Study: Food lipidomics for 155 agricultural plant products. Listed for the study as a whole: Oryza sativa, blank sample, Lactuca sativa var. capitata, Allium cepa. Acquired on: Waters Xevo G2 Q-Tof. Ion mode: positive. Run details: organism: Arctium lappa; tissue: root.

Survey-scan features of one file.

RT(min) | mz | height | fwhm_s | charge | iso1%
4.69 | 540.536 | 3.2e2 | 5 | - | -
4.69 | 814.587 | 3.2e2 | 10 | - | -
4.69 | 719.450 | 2.8e2 | 8 | - | -
4.70 | 118.088 | 3.0e2 | 7 | - | -
4.73 | 190.960 | 6.0e2 | 9 | - | -
4.74 | 169.134 | 5.0e2 | 4 | - | -
4.74 | 774.586 | 9.0e2 | 4 | - | -
4.74 | 715.514 | 4.2e2 | 4 | - | -
4.74 | 427.375 | 4.2e2 | 2 | - | -
4.76 | 149.932 | 7.2e2 | 12 | - | -
4.76 | 816.565 | 5.9e2 | 8 | 1 | 39
4.76 | 778.525 | 4.7e2 | 3 | - | -
4.76 | 614.470 | 4.4e2 | 4 | - | -
4.76 | 713.504 | 3.1e2 | 9 | - | -
4.76 | 798.610 | 5.3e2 | 4 | - | -
4.76 | 814.625 | 4.1e2 | 6 | - | -
4.76 | 629.450 | 3.5e2 | 5 | - | -
4.76 | 773.584 | 3.1e2 | 3 | - | -
4.76 | 854.597 | 3.0e2 | 9 | - | -
4.77 | 188.962 | 7.1e2 | 11 | - | -
4.77 | 335.259 | 4.2e2 | 6 | - | -
4.77 | 824.613 | 3.9e2 | 1 | - | -
4.77 | 313.272 | 3.2e2 | 9 | - | -
4.78 | 445.368 | 7.8e2 | 4 | 1 | 32
4.78 | 814.606 | 3.9e2 | 4 | - | -
4.78 | 744.534 | 3.0e2 | 3 | - | -
4.79 | 690.505 | 7.9e2 | 7 | 1 | 39
4.79 | 712.478 | 5.9e2 | 4 | - | -
4.79 | 688.500 | 4.7e2 | 15 | - | -
4.79 | 692.583 | 3.3e2 | 9 | - | -
4.82 | 681.597 | 7.3e2 | 6 | - | -
4.82 | 654.602 | 7.0e2 | 5 | - | -
4.82 | 818.670 | 6.0e2 | 6 | - | -
4.82 | 845.691 | 5.2e2 | 5 | - | -
4.82 | 338.272 | 3.2e2 | 8 | - | -
4.83 | 1255.991 | 7.6e2 | 6 | - | -
4.83 | 638.570 | 6.0e2 | 6 | - | -
4.83 | 646.538 | 3.9e2 | 5 | - | -
4.83 | 692.545 | 3.2e2 | 8 | - | -
4.85 | 723.406 | 9.2e2 | 5 | - | -
4.85 | 650.572 | 5.0e2 | 5 | - | -
4.85 | 722.585 | 4.5e2 | 7 | - | -
4.85 | 171.149 | 4.1e2 | 11 | - | -
4.85 | 207.159 | 2.8e2 | 12 | - | -
4.86 | 601.489 | 7.2e2 | 7 | - | -
4.86 | 149.927 | 6.3e2 | 7 | - | -
4.86 | 149.936 | 5.9e2 | 6 | - | -
4.86 | 601.517 | 5.7e2 | 5 | - | -
4.86 | 575.489 | 3.5e2 | 10 | - | -
4.87 | 1194.816 | 8.9e2 | 4 | - | -
4.87 | 750.613 | 8.1e2 | 8 | 1 | 27
4.87 | 596.533 | 6.1e2 | 5 | - | -
4.87 | 1257.021 | 3.9e2 | 5 | - | -
4.87 | 118.087 | 2.9e2 | 8 | - | -
4.88 | 1195.836 | 6.0e2 | 3 | - | -
4.88 | 724.415 | 3.2e2 | 9 | - | -
4.88 | 817.575 | 2.9e2 | 3 | - | -
4.90 | 800.624 | 7.7e2 | 6 | - | -
4.90 | 561.482 | 3.3e2 | 6 | - | -
4.90 | 338.345 | 3.3e2 | 7 | - | -
4.91 | 655.486 | 8.1e2 | 3 | - | -
4.91 | 715.525 | 5.1e2 | 8 | - | -
4.91 | 601.530 | 4.1e2 | 5 | - | -
4.91 | 690.602 | 3.0e2 | 8 | - | -
4.92 | 149.022 | 8.4e2 | 2 | - | -
4.93 | 813.619 | 7.7e2 | 3 | - | -
4.93 | 785.575 | 6.1e2 | 2 | - | -
4.93 | 622.543 | 5.8e2 | 3 | - | -
4.93 | 575.520 | 2.8e2 | 4 | - | -
4.93 | 800.655 | 5.9e2 | 4 | - | -
4.93 | 149.032 | 3.3e2 | 4 | - | -
4.93 | 622.567 | 3.1e2 | 4 | - | -
4.94 | 662.560 | 8.2e2 | 3 | - | -
4.95 | 660.552 | 7.7e2 | 3 | - | -
4.95 | 640.514 | 6.5e2 | 1 | - | -
4.95 | 716.511 | 4.8e2 | 23 | - | -
4.95 | 778.546 | 3.2e2 | 3 | - | -
4.95 | 661.566 | 2.8e2 | 5 | - | -
4.95 | 801.626 | 6.1e2 | 6 | - | -
4.95 | 691.518 | 3.4e2 | 3 | - | -
4.95 | 129.105 | 2.8e2 | 2 | - | -
4.95 | 717.434 | 2.7e2 | 4 | - | -
4.96 | 757.557 | 8.5e2 | 2 | - | -
4.96 | 778.536 | 4.8e2 | 20 | - | -
4.96 | 842.602 | 4.3e2 | 4 | - | -
4.96 | 170.129 | 8.1e2 | 19 | - | -
4.96 | 716.523 | 5.3e2 | 4 | - | -
4.96 | 661.555 | 4.8e2 | 4 | - | -
4.96 | 618.525 | 4.4e2 | 2 | - | -
4.96 | 857.603 | 4.2e2 | 7 | - | -
4.96 | 848.676 | 3.8e2 | 3 | - | -
4.96 | 801.671 | 3.1e2 | 3 | - | -
4.96 | 784.618 | 2.9e2 | 2 | - | -
4.97 | 715.520 | 7.1e2 | 3 | - | -
4.97 | 149.933 | 8.6e2 | 5 | - | -
4.97 | 188.959 | 6.8e2 | 14 | - | -
4.98 | 712.490 | 9.3e2 | 2 | - | -
4.98 | 690.517 | 8.5e2 | 5 | - | -
4.98 | 827.621 | 8.3e2 | 1 | - | -
4.98 | 816.611 | 3.0e2 | 5 | - | -
4.98 | 827.672 | 7.6e2 | 2 | - | -
4.98 | 999.727 | 4.3e2 | 3 | - | -
4.99 | 856.605 | 7.4e2 | 16 | - | -
4.99 | 666.607 | 7.0e2 | 2 | - | -
4.99 | 838.639 | 3.2e2 | 2 | - | -
4.99 | 623.533 | 6.3e2 | 1 | - | -
4.99 | 719.462 | 3.3e2 | 2 | - | -
5.00 | 814.622 | 3.7e2 | 6 | - | -
5.00 | 622.545 | 8.1e2 | 1 | 1 | 53
5.00 | 688.500 | 4.2e2 | 6 | - | -
5.00 | 878.649 | 2.9e2 | 3 | - | -
5.01 | 128.108 | 6.1e2 | 3 | - | -
5.01 | 648.569 | 5.2e2 | 1 | - | -
5.01 | 695.466 | 4.4e2 | 10 | - | -
5.01 | 587.506 | 4.0e2 | 2 | - | -
5.01 | 868.610 | 3.2e2 | 3 | - | -
5.01 | 241.204 | 2.7e2 | 2 | - | -
5.01 | 190.963 | 4.9e2 | 4 | - | -
5.01 | 761.561 | 3.4e2 | 3 | - | -
5.01 | 785.587 | 3.3e2 | 3 | - | -
5.01 | 167.035 | 3.1e2 | 10 | - | -
5.01 | 690.487 | 6.9e2 | 4 | - | -
5.01 | 788.621 | 6.1e2 | 5 | - | -
5.01 | 430.370 | 5.9e2 | 7 | - | -
5.01 | 691.504 | 5.4e2 | 9 | - | -
5.01 | 816.568 | 3.3e2 | 3 | - | -
5.02 | 147.929 | 8.3e2 | 6 | - | -
5.02 | 813.604 | 4.2e2 | 4 | - | -
5.02 | 857.612 | 3.6e2 | 7 | - | -
5.03 | 750.513 | 8.9e2 | 6 | 1 | 74
5.03 | 649.549 | 4.8e2 | 7 | - | -
5.03 | 724.525 | 4.8e2 | 5 | - | -
5.03 | 800.580 | 4.4e2 | 3 | - | -
5.03 | 694.635 | 4.0e2 | 6 | - | -
5.03 | 169.138 | 2.8e2 | 3 | - | -
5.04 | 853.659 | 8.4e2 | 4 | - | -
5.04 | 796.567 | 7.3e2 | 6 | 1 | 61
5.04 | 811.592 | 6.1e2 | 5 | - | -
5.04 | 842.582 | 6.0e2 | 5 | - | -
5.04 | 694.487 | 3.9e2 | 5 | - | -
5.04 | 190.953 | 3.8e2 | 4 | - | -
5.04 | 685.427 | 3.1e2 | 4 | - | -
5.04 | 129.103 | 2.8e2 | 6 | - | -
5.06 | 786.573 | 8.9e2 | 5 | - | -
5.06 | 1342.933 | 8.6e2 | 3 | - | -
5.06 | 710.472 | 7.4e2 | 5 | 1 | 20
5.06 | 726.629 | 5.0e2 | 4 | - | -
5.06 | 337.259 | 4.9e2 | 5 | - | -
5.06 | 577.510 | 4.2e2 | 4 | - | -
5.06 | 716.514 | 3.7e2 | 8 | - | -
5.07 | 188.959 | 7.4e2 | 10 | - | -
5.07 | 799.604 | 5.5e2 | 3 | - | -
5.07 | 1343.964 | 4.7e2 | 3 | - | -
5.07 | 775.597 | 3.5e2 | 3 | - | -
5.07 | 697.481 | 2.8e2 | 8 | - | -
5.08 | 651.566 | 7.5e2 | 10 | - | -
5.08 | 170.132 | 7.1e2 | 7 | - | -
5.08 | 801.641 | 5.1e2 | 6 | - | -
5.08 | 673.497 | 3.8e2 | 5 | - | -
5.08 | 838.603 | 3.2e2 | 4 | - | -
5.10 | 781.576 | 4.3e2 | 8 | - | -
5.11 | 445.371 | 9.5e2 | 5 | - | -
5.11 | 761.569 | 4.8e2 | 3 | - | -
5.11 | 800.650 | 4.4e2 | 5 | - | -
5.11 | 908.526 | 3.6e2 | 7 | - | -
5.11 | 681.562 | 2.9e2 | 6 | - | -
5.12 | 871.626 | 5.4e2 | 4 | - | -
5.12 | 632.464 | 4.9e2 | 6 | - | -
5.12 | 617.511 | 3.6e2 | 8 | - | -
5.12 | 639.591 | 3.3e2 | 3 | - | -
5.12 | 827.658 | 2.7e2 | 5 | - | -
5.13 | 666.562 | 6.6e2 | 5 | - | -
5.13 | 853.643 | 6.6e2 | 4 | 1 | 66
5.13 | 785.576 | 3.3e2 | 9 | - | -
5.15 | 699.407 | 6.6e2 | 8 | - | -
5.15 | 666.574 | 4.2e2 | 3 | - | -
5.15 | 648.561 | 4.0e2 | 3 | - | -
5.15 | 812.611 | 3.6e2 | 4 | - | -
5.15 | 190.957 | 6.9e2 | 6 | - | -
5.15 | 169.134 | 5.2e2 | 5 | - | -
5.15 | 827.694 | 4.8e2 | 3 | - | -
5.16 | 638.578 | 7.9e2 | 2 | - | -
5.16 | 716.532 | 5.2e2 | 2 | - | -
5.16 | 625.642 | 3.5e2 | 1 | - | -
5.16 | 787.619 | 8.4e2 | 1 | - | -
5.16 | 392.285 | 6.8e2 | 2 | - | -
5.16 | 695.453 | 4.5e2 | 5 | - | -
5.16 | 813.613 | 3.0e2 | 2 | - | -
5.17 | 910.534 | 3.2e2 | 2 | - | -
5.17 | 800.618 | 2.9e2 | 2 | - | -
5.17 | 781.558 | 9.4e2 | 4 | - | -
5.17 | 886.553 | 4.6e2 | 2 | - | -
5.17 | 940.720 | 3.3e2 | 2 | - | -
5.17 | 717.447 | 3.2e2 | 2 | - | -
5.17 | 841.654 | 6.2e2 | 5 | - | -
5.17 | 207.159 | 5.9e2 | 1 | - | -
5.17 | 816.640 | 4.5e2 | 3 | - | -
5.17 | 692.525 | 4.5e2 | 1 | - | -
5.17 | 842.607 | 4.5e2 | 4 | - | -
5.17 | 697.493 | 3.0e2 | 3 | - | -
